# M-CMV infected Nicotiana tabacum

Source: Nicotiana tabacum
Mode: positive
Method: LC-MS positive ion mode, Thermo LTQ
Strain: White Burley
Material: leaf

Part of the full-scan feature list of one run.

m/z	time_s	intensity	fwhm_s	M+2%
903.8	370	3.7e4	15	-
917.8	370	3.3e4	8	-
980.1	370	3.3e4	8	-
628.5	370	2.8e4	7	-
826.5	370	2.4e4	10	-
551.8	370	2.2e4	3	-
836.7	370	2.0e4	10	-
964.5	370	1.9e4	5	-
303.6	370	1.7e4	3	-
568.7	370	1.6e4	3	-
324.4	370	1.5e4	4	-
938.6	370	1.5e4	15	-
916.6	370	1.4e4	6	-
686.2	370	1.4e4	4	-
663.5	370	1.4e4	4	-
761.8	370	1.2e4	8	-
311.4	370	1.1e4	5	-
627.6	370	1.0e4	4	-
374.3	370	1.0e4	4	-
295.6	370	1.0e4	3	-
875.6	370	9.8e3	2	-
236.2	370	9.5e3	13	-
897.7	370	9.0e3	11	-
346.4	370	8.8e3	4	-
713.2	370	8.8e3	5	-
633.9	370	3.3e4	2	-
793.8	370	1.5e4	5	-
239.5	370	1.4e4	4	-
972.0	370	1.0e4	9	-
738.7	370	8.9e3	6	-
880.8	371	4.4e4	8	-
944.0	371	3.9e4	8	-
585.7	371	3.6e4	5	-
878.8	371	3.1e4	9	-
864.4	371	2.2e4	5	-
629.6	371	2.2e4	6	-
853.8	371	1.4e4	2	-
858.1	371	9.7e3	4	-
787.7	371	8.9e3	8	-
962.5	371	3.8e4	6	-
982.3	371	2.3e4	11	-
756.6	371	1.8e4	8	-
823.8	371	1.5e4	5	-
859.7	371	1.3e4	5	-
313.4	371	1.3e4	4	-
858.8	371	9.6e3	3	-
864.8	372	2.5e4	12	-
924.8	372	1.7e4	13	-
624.7	372	1.2e4	7	-
952.6	372	1.2e4	10	-
686.6	372	1.0e4	6	-
856.6	372	8.9e3	3	-
996.7	372	8.7e3	4	-
982.1	372	2.3e4	11	-
939.4	372	1.9e4	3	-
940.6	372	1.9e4	7	-
998.2	372	1.6e4	4	-
757.6	372	1.5e4	7	-
920.7	372	1.4e4	12	-
861.7	372	1.1e4	8	-
658.4	372	9.1e3	6	-
914.7	372	1.9e4	10	-
791.9	372	1.7e4	7	-
959.8	372	1.6e4	7	-
999.6	372	1.4e4	4	-
892.8	372	1.4e4	7	-
890.6	372	1.2e4	8	-
848.8	372	1.2e4	6	-
223.4	372	1.2e4	4	-
799.6	373	5.0e4	6	-
807.9	373	2.7e4	6	-
712.6	373	2.3e4	6	-
901.9	373	2.1e4	9	-
911.1	373	1.8e4	3	-
593.4	373	1.5e4	4	-
831.5	373	1.3e4	7	-
746.8	373	1.3e4	4	-
984.1	373	1.3e4	5	-
912.7	373	1.3e4	5	-
851.9	373	1.2e4	4	-
832.8	373	9.2e3	3	-
845.8	373	3.5e4	3	-
802.5	373	3.4e4	6	-
834.6	373	2.5e4	8	-
822.9	373	1.6e4	5	-
854.9	373	1.4e4	7	-
745.8	373	1.3e4	6	-
824.3	373	1.3e4	9	-
606.1	373	1.1e4	2	-
714.6	373	1.0e4	9	-
337.5	373	1.0e4	9	-
603.8	373	1.0e4	8	-
462.3	373	9.3e3	10	-
925.8	374	4.6e4	3	-
872.7	374	2.5e4	8	-
409.4	374	1.5e4	3	-
628.1	374	1.3e4	2	-
855.8	374	1.3e4	6	-
850.8	374	1.3e4	7	-
939.7	374	1.3e4	4	-
822.0	374	1.2e4	2	-
837.7	374	1.2e4	8	-
874.7	374	1.1e4	6	-
710.9	374	1.1e4	8	-
995.9	374	9.6e3	4	-
621.5	374	9.6e3	4	-
862.7	374	1.9e4	11	-
740.0	374	1.8e4	4	-
820.8	374	1.1e4	6	-
992.8	374	9.0e3	5	-
845.4	375	3.8e4	5	-
902.8	375	3.6e4	10	-
919.8	375	2.0e4	10	-
703.6	375	2.0e4	8	-
853.8	375	1.9e4	6	-
842.6	375	1.9e4	5	-
942.1	375	1.7e4	3	-
924.5	375	1.6e4	5	-
957.8	375	1.3e4	9	-
838.6	375	1.2e4	10	-
593.7	375	1.1e4	2	-
669.8	375	1.1e4	4	-
823.7	375	9.5e3	4	-
371.4	375	9.4e3	8	-
881.4	375	3.7e4	11	-
922.7	375	1.7e4	6	-
767.5	375	1.7e4	4	-
854.4	375	1.5e4	6	-
935.9	375	1.2e4	6	-
763.8	375	1.2e4	4	-
655.5	375	1.2e4	6	-
899.8	375	1.0e4	10	-
993.8	375	9.7e3	8	-
895.5	375	8.7e3	4	-
769.7	376	4.1e4	3	-
764.5	376	3.5e4	3	-
844.9	376	2.0e4	6	-
851.5	376	1.5e4	3	-
419.4	376	1.2e4	5	-
812.0	376	1.0e4	4	-
702.5	376	3.9e4	10	-
906.3	376	3.3e4	4	-
637.7	376	3.0e4	5	-
789.7	376	2.6e4	5	-
839.8	376	2.6e4	6	-
877.8	376	2.4e4	7	-
884.2	376	1.7e4	4	-
890.9	376	1.2e4	7	-
815.0	376	1.2e4	4	-
985.5	376	1.1e4	3	-
896.7	376	1.1e4	9	-
943.4	376	1.0e4	4	-
795.6	376	9.7e3	3	-
900.3	376	8.8e3	5	-
141.1	376	3.3e4	6	-
788.7	376	1.6e4	5	-
873.4	376	1.4e4	6	-
910.7	376	1.3e4	6	-
858.3	376	1.3e4	6	-
911.7	376	1.2e4	4	-
668.7	376	1.2e4	7	-
991.7	376	1.2e4	4	-
754.5	376	1.0e4	4	-
829.7	376	1.0e4	6	-
869.7	376	1.0e4	2	-
379.4	376	9.8e3	10	-
187.0	377	4.1e4	12	-
840.5	377	3.9e4	5	-
907.4	377	3.9e4	2	-
768.6	377	2.4e4	5	-
810.6	377	2.3e4	5	-
632.4	377	2.2e4	4	-
953.8	377	1.9e4	3	-
948.1	377	1.5e4	3	-
971.0	377	1.2e4	10	-
858.8	377	1.2e4	4	-
793.7	377	1.1e4	3	-
960.5	377	1.1e4	3	-
942.7	377	1.0e4	3	-
346.2	377	9.9e3	3	-
761.3	377	9.8e3	2	-
882.4	377	5.0e4	10	-
879.6	377	2.1e4	4	-
783.9	377	1.3e4	1	-
901.3	377	1.2e4	3	-
538.4	377	1.2e4	5	-
605.8	377	1.1e4	3	-
735.7	377	9.7e3	3	-
385.4	377	9.3e3	3	-
312.4	377	9.0e3	4	-
905.5	378	1.9e4	3	-
865.1	378	1.7e4	4	-
864.2	378	1.6e4	3	-
300.3	378	9.1e3	4	-
484.9	378	9.6e3	4	-
239.2	378	9.2e3	22	-
204.1	379	4.7e4	22	-
203.1	379	3.7e4	18	-
303.5	379	1.6e4	4	-
93.0	380	5.0e4	11	-
200.9	380	4.2e4	11	-
165.0	380	2.4e4	36	-
82.9	380	1.1e4	24	-
202.1	380	2.6e4	29	-
206.1	380	1.7e4	28	-
219.1	380	8.8e3	35	-
232.1	381	1.2e4	19	-
200.1	382	2.8e4	31	-
295.1	382	2.6e4	8	-
303.4	382	1.9e4	7	-
94.1	382	1.6e4	18	-
297.0	382	8.8e3	24	-
233.1	382	8.6e3	14	-
237.1	382	8.6e3	25	-
297.9	383	1.2e4	9	-
300.0	383	8.8e3	16	-
125.1	383	1.8e4	25	-
295.9	383	1.5e4	14	-
196.9	384	4.3e4	25	-
214.1	384	9.7e3	32	-
272.2	384	8.8e3	9	-
195.2	384	4.7e4	26	-
305.2	384	2.0e4	33	-
80.2	385	9.5e3	8	-
224.1	385	1.7e4	8	-
193.2	386	1.2e4	25	-
309.1	386	1.2e4	29	-
105.9	387	5.0e4	18	-
105.1	388	2.5e4	13	-
188.1	388	1.9e4	24	-
286.2	388	1.3e4	20	-
222.1	388	1.1e4	34	-
213.0	388	2.1e4	8	-
209.2	389	1.3e4	44	-
310.0	389	1.2e4	26	-
194.0	390	2.6e4	24	-
116.0	392	5.1e4	31	-
233.3	398	9.0e3	11	-
209.9	404	3.2e4	30	-
96.1	405	2.5e4	6	-
